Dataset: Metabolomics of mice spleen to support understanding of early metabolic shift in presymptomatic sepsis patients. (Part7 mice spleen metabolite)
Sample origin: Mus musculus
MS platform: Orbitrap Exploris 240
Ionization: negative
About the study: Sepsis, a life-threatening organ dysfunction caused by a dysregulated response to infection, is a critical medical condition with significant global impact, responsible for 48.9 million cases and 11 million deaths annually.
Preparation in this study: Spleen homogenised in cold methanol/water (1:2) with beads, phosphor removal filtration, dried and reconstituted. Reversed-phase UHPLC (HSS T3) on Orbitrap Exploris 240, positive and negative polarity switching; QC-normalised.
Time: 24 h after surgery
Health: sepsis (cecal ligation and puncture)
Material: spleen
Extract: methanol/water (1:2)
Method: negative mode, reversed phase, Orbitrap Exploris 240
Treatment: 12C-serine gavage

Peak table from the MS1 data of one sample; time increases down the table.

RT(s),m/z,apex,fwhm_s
133,317.044,1.3e5,4
133,316.036,1.1e5,4
133,306.008,1.1e5,4
133,345.978,8.5e4,4
133,524.135,8.2e4,3
133,488.158,6.6e4,3
133,307.016,5.8e4,3
133,339.989,5.7e4,4
134,116.928,2.0e5,14
136,129.936,3.9e5,6
136,171.947,2.5e5,3
136,144.923,2.5e5,3
136,201.957,1.5e5,4
136,119.908,1.1e5,3
136,101.934,1.0e5,3
136,115.921,9.6e4,3
136,157.968,7.7e4,4
136,134.895,6.7e4,3
136,405.975,6.0e4,4
137,116.929,2.9e5,10
137,123.902,1.3e5,9
138,205.840,3.7e5,7
138,161.850,1.4e5,7
138,219.863,1.4e5,7
138,187.874,1.4e5,7
138,238.875,9.3e4,7
138,213.873,7.0e4,7
138,275.919,6.7e4,7
138,143.884,6.6e4,7
138,265.890,6.4e4,7
138,303.913,7.7e4,9
139,191.020,1.5e5,7
140,274.906,2.1e5,4
140,308.885,1.4e5,4
140,232.931,1.4e5,5
140,237.055,1.3e5,4
140,284.934,1.3e5,4
140,188.941,1.1e5,4
140,264.013,8.9e4,3
140,290.987,8.6e4,3
140,230.966,5.9e4,4
140,157.931,5.8e4,6
140,305.944,5.8e4,4
140,334.977,5.6e4,4
141,451.905,4.4e5,4
141,385.983,3.4e5,3
141,282.937,3.4e5,4
141,293.975,3.3e5,4
141,272.909,3.2e5,4
141,160.842,3.1e5,4
141,162.839,3.1e5,4
141,352.022,2.9e5,3
141,510.005,2.8e5,3
141,283.946,2.7e5,3
141,248.976,2.6e5,4
141,301.982,2.5e5,4
141,273.917,2.4e5,3
141,233.953,2.3e5,3
141,463.999,2.0e5,3
141,155.874,1.9e5,6
141,275.913,1.7e5,2
141,387.980,1.5e5,3
141,223.924,1.4e5,3
141,157.872,1.4e5,6
141,338.972,1.3e5,4
141,614.838,1.3e5,4
141,394.016,1.1e5,3
141,238.948,1.0e5,4
141,405.899,1.0e5,4
141,336.992,9.9e4,4
141,717.884,9.8e4,3
141,164.836,9.4e4,4
141,285.943,9.0e4,3
141,326.964,8.4e4,4
141,229.937,7.9e4,5
141,128.878,7.3e4,4
141,290.971,7.0e4,4
141,499.977,6.5e4,3
141,294.962,5.5e4,4
141,143.952,5.4e4,5
141,309.956,5.3e4,4
141,304.869,2.4e5,26
141,348.859,2.2e5,27
141,360.953,2.2e5,4
141,310.882,1.5e5,4
141,350.925,9.6e4,4
141,406.959,9.4e4,4
141,276.139,7.3e4,4
141,158.908,6.0e4,13
142,102.934,7.4e4,8
143,197.808,1.4e5,42
144,257.819,8.7e4,36
144,255.822,8.4e4,55
144,235.076,1.3e5,4
144,295.903,5.6e4,4
145,129.936,4.4e5,3
145,144.923,2.4e5,3
145,163.847,2.1e5,6
145,161.850,2.0e5,7
145,173.926,1.9e5,4
145,119.908,1.7e5,3
145,187.874,1.6e5,7
145,85.947,1.4e5,3
145,129.867,1.2e5,6
145,293.885,1.1e5,6
145,101.934,1.0e5,3
145,213.873,9.8e4,7
145,115.921,9.3e4,4
145,165.844,9.2e4,6
145,123.878,8.4e4,7
145,265.890,8.0e4,6
145,275.919,7.7e4,5
145,134.895,7.5e4,2
145,99.926,7.3e4,4
145,163.897,6.6e4,3
145,201.957,5.6e4,5
146,283.856,6.4e4,6
146,145.881,5.4e4,14
147,102.934,6.2e4,4
147,256.955,9.5e4,8
147,187.861,9.0e4,7
147,128.878,8.8e4,5
147,344.866,6.0e4,9
147,189.858,5.7e4,5
147,238.858,5.6e4,4
148,160.842,3.4e5,7
148,126.881,1.3e5,7
148,164.836,1.2e5,7
148,183.848,9.6e4,4
148,339.838,7.3e4,5
148,185.845,5.8e4,9
149,403.105,1.1e5,4
149,393.076,6.1e4,3
149,359.996,1.5e5,4
149,358.988,1.3e5,4
149,358.107,6.2e4,6
149,383.047,5.4e4,3
152,89.024,3.8e5,12
152,242.115,5.5e4,5
153,195.811,1.2e5,38
153,199.805,6.6e4,36
154,129.936,4.6e5,5
154,116.928,3.0e5,13
154,163.847,2.8e5,32
154,161.850,2.5e5,32
154,144.923,2.2e5,4
154,173.926,2.1e5,5
154,119.908,1.7e5,4
154,85.946,1.4e5,4
154,101.934,1.0e5,5
154,143.884,9.1e4,33
154,165.844,8.4e4,32
154,228.846,7.6e4,32
154,115.921,7.5e4,6
154,134.895,6.0e4,7
154,99.926,5.8e4,7
154,163.897,5.7e4,4
154,130.936,5.6e4,4
154,121.904,5.3e4,4
155,129.867,1.5e5,33
155,123.878,1.0e5,34
155,283.856,7.7e4,32
156,313.953,5.6e4,4
157,89.024,3.5e5,9
157,155.874,1.7e5,5
157,157.872,1.1e5,23
158,254.897,3.6e5,5
158,272.958,3.2e5,5
158,288.877,2.4e5,5
158,219.845,2.3e5,87
158,228.968,1.8e5,5
158,218.939,1.5e5,5
158,217.931,8.6e4,4
158,262.015,8.0e4,4
158,227.960,7.2e4,5
158,345.966,7.0e4,4
158,292.871,6.9e4,5
158,244.963,6.4e4,5
158,290.010,5.9e4,4
158,309.989,5.6e4,4
158,208.910,5.5e4,4
158,256.894,5.3e4,4
159,298.906,1.5e5,4
159,221.842,1.4e5,87
159,234.934,5.9e4,5
160,100.934,4.8e5,4
160,304.145,1.7e5,5
160,119.907,1.0e5,4
160,289.068,7.1e4,5
160,271.057,6.5e4,5
163,132.868,3.9e5,5
163,134.865,2.9e5,5
163,403.105,1.4e5,5
163,180.900,1.3e5,109
163,358.107,1.2e5,4
163,136.863,1.1e5,6
163,128.878,8.1e4,7
163,187.861,6.9e4,4
163,102.934,6.8e4,16
163,494.790,6.7e4,79
163,393.076,6.0e4,4
164,239.903,1.6e5,120
164,231.871,8.0e4,88
167,89.024,3.2e5,4
167,367.071,6.0e4,5
167,412.069,5.6e4,5
171,100.934,3.0e5,9
171,116.928,2.4e5,3
171,213.873,1.1e5,32
171,148.879,1.0e5,34
171,145.881,5.9e4,32
171,230.843,5.6e4,32
171,240.872,5.3e4,33
172,89.024,3.1e5,15
172,210.879,5.8e4,33
173,219.863,2.1e5,32
174,102.934,6.6e4,8
175,322.045,8.0e4,4
176,308.162,1.6e5,5
177,223.902,1.5e5,78
177,119.908,7.7e4,8
178,116.929,2.6e5,9
178,187.874,2.1e5,34
178,123.902,1.8e5,50
178,275.919,1.0e5,78
178,102.934,7.1e4,13
178,220.909,6.8e4,78
178,263.071,1.6e5,5
180,260.125,3.1e5,5
182,100.934,4.0e5,8
182,317.126,6.1e4,5
183,344.031,1.2e5,5
183,334.003,8.3e4,4
183,345.039,7.2e4,4
184,68.996,4.7e5,15
184,89.024,3.1e5,13
185,160.842,2.2e5,6
185,286.026,1.9e5,4
185,275.997,1.5e5,4
185,287.034,8.8e4,5
185,474.142,8.2e4,3
185,400.019,6.8e4,3
185,464.113,6.7e4,3
185,289.034,6.7e4,5
185,339.839,6.0e4,5
185,187.861,5.7e4,6
186,164.836,7.2e4,6
190,317.937,6.0e4,4
191,116.929,2.3e5,7
192,102.934,7.5e4,7
193,116.929,2.5e5,8
193,498.785,5.3e4,68
194,288.157,1.3e5,5
194,656.715,1.0e5,16
194,496.790,5.5e4,76
195,465.787,1.2e5,80
195,453.786,6.6e4,64
195,145.941,5.5e4,33
196,304.145,1.5e5,5
197,100.934,2.7e5,13
197,265.890,1.1e5,15
199,230.115,6.8e4,4
200,134.865,3.0e5,6
200,155.874,1.7e5,39
200,276.102,1.6e5,5
200,288.084,1.4e5,5
200,157.872,1.1e5,39
200,402.920,5.7e4,6
200,339.838,5.4e4,5
201,132.868,3.7e5,9
201,89.024,2.9e5,10
201,366.943,2.1e5,6
201,387.001,1.6e5,6
201,376.972,1.4e5,6
201,136.863,1.3e5,6
201,134.988,1.1e5,120
201,257.914,7.5e4,76
202,336.859,1.6e5,79
202,249.091,2.1e5,6
202,229.874,2.1e5,89
202,373.956,5.5e4,5
204,119.908,7.6e4,3
207,100.934,3.7e5,7
207,129.936,3.0e5,22
207,116.929,2.7e5,29
207,439.096,8.7e4,5
208,89.024,2.9e5,4
208,338.859,8.3e4,71
208,153.913,1.6e5,79
209,123.902,1.8e5,29
209,102.934,7.0e4,15
210,244.130,3.8e5,5
211,302.147,6.0e4,5
212,163.941,2.3e5,109
212,293.885,1.1e5,43
213,318.016,3.8e5,5
213,203.104,3.6e5,4
213,307.987,3.2e5,4
213,297.958,2.4e5,4
213,272.010,1.0e5,4
213,261.981,8.4e4,4
213,274.859,8.3e4,97
213,129.103,6.1e4,4
213,275.018,5.8e4,5
213,299.955,1.4e5,4
213,273.018,8.5e4,4
215,89.024,2.9e5,19
215,226.900,7.5e4,79
216,102.934,7.8e4,7
216,323.029,6.7e4,7
218,199.899,2.1e5,80
218,252.916,8.4e4,78
219,155.910,5.6e4,45
220,91.912,9.8e4,48
222,303.913,1.0e5,27
222,169.907,7.8e4,79
222,242.887,6.6e4,26
222,210.879,5.6e4,26
223,129.867,1.5e5,27
223,189.871,1.4e5,27
223,238.875,1.3e5,26
223,123.878,1.0e5,22
223,141.912,6.9e4,46
225,352.854,7.1e4,27
227,344.055,6.3e4,5
228,165.005,2.3e5,4
228,389.053,7.8e4,6
230,596.882,1.3e5,6
230,389.003,1.2e5,6
230,349.868,7.6e4,10
230,392.945,7.5e4,5
230,287.987,7.3e4,5
230,213.918,7.0e4,6
230,255.961,5.6e4,3
230,406.104,4.5e5,4
230,231.020,3.7e5,4
230,276.018,3.5e5,4
230,264.981,3.5e5,5
230,474.092,2.6e5,4
230,316.109,2.6e5,4
230,342.997,2.4e5,6
230,428.086,2.1e5,4
230,162.839,2.1e5,6
230,433.948,2.0e5,5
230,160.842,1.9e5,7
230,350.070,1.8e5,4
230,265.989,1.7e5,4
230,321.015,1.6e5,5
230,220.991,1.5e5,4
230,284.025,1.3e5,4
230,126.881,1.3e5,7
230,491.194,1.3e5,3
230,358.103,1.2e5,4
230,266.978,1.1e5,5
230,445.188,1.0e5,4
230,273.015,9.7e4,5
230,332.968,9.5e4,6
230,128.878,9.0e4,10
230,164.836,7.6e4,7
230,421.948,7.4e4,4
230,267.986,6.7e4,4
230,387.943,6.5e4,4
230,681.971,6.4e4,4
230,292.000,5.6e4,6
230,377.089,5.5e4,4
231,123.902,1.5e5,4
231,254.952,1.5e5,6
231,256.948,8.5e4,6
231,290.929,5.6e4,6
232,122.894,6.2e4,48
234,129.936,4.8e5,6
234,116.928,3.0e5,3
234,144.923,2.2e5,5
234,163.847,2.2e5,8
234,161.850,2.1e5,9
234,209.834,2.0e5,8
234,173.926,1.7e5,7
234,119.908,1.5e5,5
234,85.947,1.4e5,5
234,189.871,1.2e5,10
234,238.875,1.2e5,10
234,213.873,1.1e5,10
234,101.934,9.9e4,3
234,143.884,8.6e4,10
234,115.921,7.4e4,5
234,228.846,6.8e4,8
234,99.926,6.7e4,5
234,134.895,6.5e4,5
234,165.844,6.4e4,9
234,163.897,6.3e4,3
234,283.856,5.9e4,8
234,199.805,5.3e4,6
235,187.874,1.9e5,10
235,123.878,9.3e4,10
235,265.890,9.2e4,9
235,145.881,5.8e4,10
236,293.885,1.0e5,10
236,148.919,5.3e4,164
236,257.819,5.3e4,10
237,303.913,9.0e4,10
